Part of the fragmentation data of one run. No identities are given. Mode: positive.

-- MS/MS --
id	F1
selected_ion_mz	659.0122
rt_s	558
(656.995 7)
(656.501 16)
(655.994 11)
(371.239 4)
(328.252 4)
(232.201 5)
(227.201 100)
(175.132 4)
(173.154 8)
(117.090 5)

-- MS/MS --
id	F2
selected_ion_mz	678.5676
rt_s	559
(676.661 53)
(676.475 38)
(674.968 23)
(670.017 27)
(654.089 23)
(633.423 22)
(607.396 27)
(586.659 20)
(551.325 21)
(524.789 21)
(366.137 31)
(365.138 100)
(337.101 66)
(334.819 21)
(327.762 18)
(303.705 21)
(298.278 18)
(297.280 30)
(291.208 17)
(284.820 18)
(284.263 23)
(283.266 50)
(283.179 20)
(280.270 18)
(255.944 22)
(255.227 33)
(243.104 17)
(227.201 25)
(173.150 32)
(132.989 20)
(127.079 22)
(118.091 17)
(117.095 18)
(109.108 23)

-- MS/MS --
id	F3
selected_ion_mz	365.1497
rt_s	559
(363.214 100)
(243.097 61)
(192.947 83)
(129.987 91)

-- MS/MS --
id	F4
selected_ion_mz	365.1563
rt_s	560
(363.348 38)
(347.309 38)
(318.269 38)
(309.005 42)
(290.255 38)
(284.810 62)
(243.094 100)
(214.961 38)
(153.098 42)
(151.096 44)

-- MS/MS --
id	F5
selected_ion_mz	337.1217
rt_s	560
(335.168 81)
(319.284 91)
(133.986 100)

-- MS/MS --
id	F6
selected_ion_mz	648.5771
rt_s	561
(529.353 26)
(516.998 29)
(505.378 29)
(504.413 30)
(501.782 29)
(481.152 25)
(470.212 26)
(447.922 26)
(419.249 30)
(399.289 26)
(387.229 25)
(370.263 24)
(362.901 24)
(337.102 39)
(334.368 26)
(327.764 30)
(319.167 29)
(272.709 26)
(272.249 27)
(272.206 25)
(269.256 25)
(255.235 27)
(254.214 24)
(253.205 25)
(228.203 30)
(227.202 100)
(192.947 24)
(184.895 24)
(175.132 25)
(173.154 31)
(137.111 33)
(117.092 31)
(115.075 26)
(107.966 24)
(103.075 29)
(100.052 30)

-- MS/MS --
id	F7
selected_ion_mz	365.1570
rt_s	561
(321.191 62)
(243.096 59)
(197.968 56)
(192.945 66)
(165.172 78)
(164.075 59)
(107.964 100)

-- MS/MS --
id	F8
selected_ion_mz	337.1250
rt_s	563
(335.212 34)
(253.881 32)
(252.887 31)
(184.890 100)
(158.969 34)
(135.000 34)

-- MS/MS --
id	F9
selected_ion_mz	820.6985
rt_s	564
(818.592 64)
(818.236 30)
(817.650 29)
(804.622 27)
(803.638 62)
(789.997 32)
(776.524 23)
(672.471 32)
(668.446 32)
(578.071 29)
(545.372 83)
(529.839 29)
(495.406 26)
(437.359 45)
(377.784 35)
(365.135 27)
(350.261 52)
(323.297 32)
(323.272 29)
(322.279 30)
(321.276 100)
(309.163 29)
(294.965 30)
(292.104 29)
(285.217 38)
(274.926 30)
(266.182 30)
(234.175 32)
(233.182 33)
(227.201 29)
(219.129 30)
(183.206 29)
(175.133 82)
(159.133 36)
(123.939 44)
(109.106 35)

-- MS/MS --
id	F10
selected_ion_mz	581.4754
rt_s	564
(575.369 33)
(566.339 44)
(560.864 35)
(477.335 37)
(439.388 46)
(437.332 40)
(428.175 35)
(401.290 39)
(379.316 37)
(369.900 33)
(369.789 42)
(341.774 40)
(326.299 35)
(307.264 58)
(269.990 49)
(269.246 35)
(265.968 39)
(243.934 28)
(229.210 67)
(228.201 100)
(227.199 95)

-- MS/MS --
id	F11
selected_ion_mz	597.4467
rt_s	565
(551.243 85)
(513.721 70)
(487.325 81)
(464.890 74)
(365.132 48)
(317.166 74)
(295.195 85)
(277.185 85)
(255.932 70)
(212.177 100)
(141.113 70)

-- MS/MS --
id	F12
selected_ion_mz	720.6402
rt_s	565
(718.577 5)
(717.570 14)
(716.531 8)
(679.468 8)
(621.397 12)
(617.414 8)
(581.460 8)
(563.352 8)
(547.618 8)
(485.851 9)
(443.795 8)
(390.259 8)
(370.787 8)
(344.104 9)
(304.215 11)
(297.274 8)
(285.269 9)
(284.268 21)
(283.262 37)
(267.230 9)
(256.229 10)
(255.251 8)
(253.191 9)
(241.216 21)
(237.164 8)
(233.177 6)
(228.204 16)
(227.202 100)
(204.154 11)
(184.918 8)
(177.110 10)
(135.116 10)
(114.104 8)
(111.081 9)
(108.088 8)
(107.968 12)

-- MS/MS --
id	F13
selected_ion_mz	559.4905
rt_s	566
(557.408 7)
(543.457 6)
(445.850 6)
(386.754 5)
(369.797 6)
(269.246 5)
(242.218 6)
(229.204 7)
(228.204 23)
(227.200 100)
(223.004 6)
(221.140 6)
(196.094 6)
(187.041 8)
(96.089 7)
(90.977 6)

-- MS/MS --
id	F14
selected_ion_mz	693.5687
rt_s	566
(692.054 19)
(691.552 29)
(691.512 24)
(690.559 60)
(688.497 19)
(688.000 33)
(687.506 19)
(687.032 22)
(685.620 22)
(685.026 32)
(660.477 19)
(527.809 19)
(339.957 22)
(310.293 42)
(299.252 18)
(291.303 20)
(289.234 19)
(255.226 23)
(253.216 100)
(243.170 27)
(233.174 26)
(228.202 35)
(227.202 79)
(201.866 18)
(175.137 36)
(173.153 19)
(148.959 24)
(117.094 19)
(115.110 38)
(101.096 20)

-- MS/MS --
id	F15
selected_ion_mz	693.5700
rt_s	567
(692.033 25)
(691.494 26)
(690.259 24)
(688.000 36)
(687.489 28)
(685.519 76)
(685.018 100)
(387.268 25)
(327.761 34)
(291.214 27)
(276.170 21)
(272.193 24)
(269.721 39)
(231.196 24)
(173.152 98)
(143.088 21)
(117.092 61)
(115.112 32)

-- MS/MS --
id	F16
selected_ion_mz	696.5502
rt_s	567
(695.027 19)
(694.531 57)
(694.034 100)
(693.531 83)
(686.521 5)
(686.023 7)
(685.518 5)
(685.022 6)
(676.657 6)
(662.455 4)
(369.254 5)
(311.221 5)
(307.738 4)
(301.719 7)
(301.216 4)
(233.176 7)
(231.190 4)
(173.153 14)
(117.090 5)
(115.113 5)

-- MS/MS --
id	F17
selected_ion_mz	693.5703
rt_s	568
(691.520 18)
(691.454 21)
(689.008 26)
(688.162 16)
(687.505 16)
(686.514 36)
(686.024 28)
(685.521 61)
(685.025 56)
(677.479 18)
(676.654 36)
(487.702 17)
(407.310 18)
(369.269 24)
(365.132 20)
(356.784 17)
(332.237 17)
(291.214 21)
(289.235 22)
(284.814 22)
(233.174 42)
(232.202 18)
(231.198 58)
(174.159 19)
(173.153 100)
(117.090 70)
(115.112 81)

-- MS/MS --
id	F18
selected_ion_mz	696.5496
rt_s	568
(695.037 12)
(694.533 59)
(694.033 100)
(693.532 94)
(687.500 4)
(686.019 5)
(685.518 6)
(685.016 11)
(371.241 4)
(173.154 9)
(117.090 7)
(115.112 12)

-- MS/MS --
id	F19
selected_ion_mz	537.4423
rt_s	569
(535.379 34)
(505.892 43)
(453.176 57)
(401.919 57)
(365.134 100)
(337.857 39)
(314.269 45)
(311.295 48)
(311.175 55)
(307.253 45)
(299.059 45)
(297.264 50)
(290.814 55)
(284.812 59)
(283.281 43)
(282.948 55)
(282.289 73)
(260.928 41)
(255.226 50)
(229.204 43)
(228.199 55)
(216.921 50)
(211.133 48)
(191.068 50)
(177.113 50)
(130.093 52)

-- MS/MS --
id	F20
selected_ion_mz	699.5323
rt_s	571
(698.007 8)
(697.512 25)
(697.012 47)
(696.511 100)
(696.009 67)
(173.152 4)
(115.112 5)

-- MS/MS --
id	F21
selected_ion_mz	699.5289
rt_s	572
(698.007 4)
(697.513 15)
(697.013 44)
(696.509 100)
(696.006 69)
(687.994 6)
(173.152 7)

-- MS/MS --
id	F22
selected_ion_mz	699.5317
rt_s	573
(698.018 6)
(697.510 15)
(697.015 61)
(696.512 100)
(696.010 66)
(687.997 5)
(185.135 4)
(174.157 5)
(173.154 6)
(115.112 5)

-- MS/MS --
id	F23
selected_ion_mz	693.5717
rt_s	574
(688.492 11)
(687.499 18)
(686.020 10)
(685.520 24)
(685.014 15)
(465.341 10)
(463.362 10)
(406.321 10)
(405.321 20)
(359.259 12)
(347.281 17)
(330.741 9)
(327.764 11)
(301.717 11)
(301.221 16)
(299.748 9)
(299.243 13)
(298.741 30)
(291.221 17)
(289.238 21)
(272.197 20)
(270.221 26)
(269.718 39)
(243.177 30)
(241.200 13)
(233.176 36)
(231.195 56)
(214.153 67)
(185.137 10)
(175.134 10)
(174.157 16)
(173.153 100)
(117.090 14)
(115.111 42)

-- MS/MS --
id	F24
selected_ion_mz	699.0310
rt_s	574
(697.513 14)
(697.014 40)
(696.511 100)
(696.009 81)
(173.153 9)
(115.113 4)

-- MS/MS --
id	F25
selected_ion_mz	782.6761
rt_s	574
(781.098 12)
(780.909 11)
(780.731 13)
(780.659 16)
(780.459 12)
(780.068 17)
(778.561 12)
(716.652 11)
(699.979 12)
(698.985 11)
(698.480 12)
(594.845 14)
(570.082 11)
(437.355 12)
(434.815 12)
(385.228 13)
(381.375 12)
(374.276 12)
(362.939 12)
(313.199 13)
(306.894 12)
(283.269 21)
(277.929 12)
(270.262 13)
(261.213 14)
(257.243 12)
(256.234 24)
(255.233 100)
(243.814 12)
(231.152 14)
(229.220 11)
(228.199 29)
(227.201 76)
(219.134 11)
(192.949 12)
(101.059 14)

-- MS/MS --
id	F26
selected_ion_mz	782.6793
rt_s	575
(780.646 16)
(717.514 12)
(710.984 15)
(698.478 12)
(683.455 14)
(583.898 12)
(525.859 12)
(473.360 12)
(395.239 14)
(389.999 13)
(386.962 12)
(363.246 13)
(360.863 13)
(349.253 12)
(326.752 12)
(323.303 14)
(305.159 13)
(283.265 35)
(281.248 12)
(279.245 12)
(273.191 13)
(270.250 16)
(270.222 13)
(265.971 13)
(256.234 28)
(255.232 100)
(233.173 18)
(228.204 18)
(228.001 13)
(227.200 84)
(226.955 13)
(205.141 12)
(166.129 15)
(133.088 12)
(129.989 14)
(117.088 15)

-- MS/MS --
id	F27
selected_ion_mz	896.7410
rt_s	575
(894.931 21)
(892.622 20)
(853.582 17)
(808.011 30)
(683.445 20)
(600.507 22)
(493.860 25)
(482.378 21)
(481.404 20)
(469.259 25)
(427.312 21)
(372.251 20)
(365.139 20)
(349.250 21)
(325.265 20)
(291.245 21)
(290.241 26)
(282.244 38)
(281.244 100)
(273.237 22)
(233.171 44)
(207.082 26)
(199.205 25)
(186.110 20)
(185.138 38)
(174.149 24)
(173.154 47)
(172.114 20)
(159.139 23)
(157.121 22)
(151.058 22)
(141.109 22)
(133.084 35)
(117.093 22)
(115.111 72)
(98.916 20)

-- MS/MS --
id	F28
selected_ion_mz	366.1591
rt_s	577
(325.901 56)
(320.874 71)
(287.201 56)
(284.814 100)
(251.864 65)
(214.966 44)
(197.975 59)
(163.071 56)
(142.943 56)

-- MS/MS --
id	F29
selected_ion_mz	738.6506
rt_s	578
(737.038 13)
(736.659 11)
(736.026 11)
(734.894 9)
(721.590 9)
(721.519 9)
(600.463 12)
(580.641 11)
(580.444 10)
(536.347 9)
(534.397 12)
(482.374 9)
(390.349 11)
(381.285 11)
(357.757 10)
(328.263 9)
(327.077 9)
(323.908 9)
(309.739 9)
(292.869 12)
(270.258 11)
(269.716 8)
(269.244 14)
(267.240 8)
(262.729 10)
(256.233 13)
(255.233 100)
(244.165 11)
(235.211 13)
(233.179 10)
(233.073 10)
(228.203 12)
(227.199 44)
(174.141 10)
(173.155 11)
(115.112 11)

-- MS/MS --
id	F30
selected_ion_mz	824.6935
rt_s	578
(822.911 6)
(822.640 7)
(765.545 6)
(601.405 4)
(394.911 7)
(390.263 6)
(331.245 8)
(317.765 6)
(297.281 6)
(257.242 7)
(256.236 16)
(255.233 100)
(231.198 6)
(228.206 20)
(227.200 100)
(208.923 6)
(151.146 6)
(117.088 6)
(95.083 5)

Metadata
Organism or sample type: Homo sapiens
Acquired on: maXis
Study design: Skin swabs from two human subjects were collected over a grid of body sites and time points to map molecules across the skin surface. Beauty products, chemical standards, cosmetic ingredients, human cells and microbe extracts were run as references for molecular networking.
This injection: material: skin swab
Project: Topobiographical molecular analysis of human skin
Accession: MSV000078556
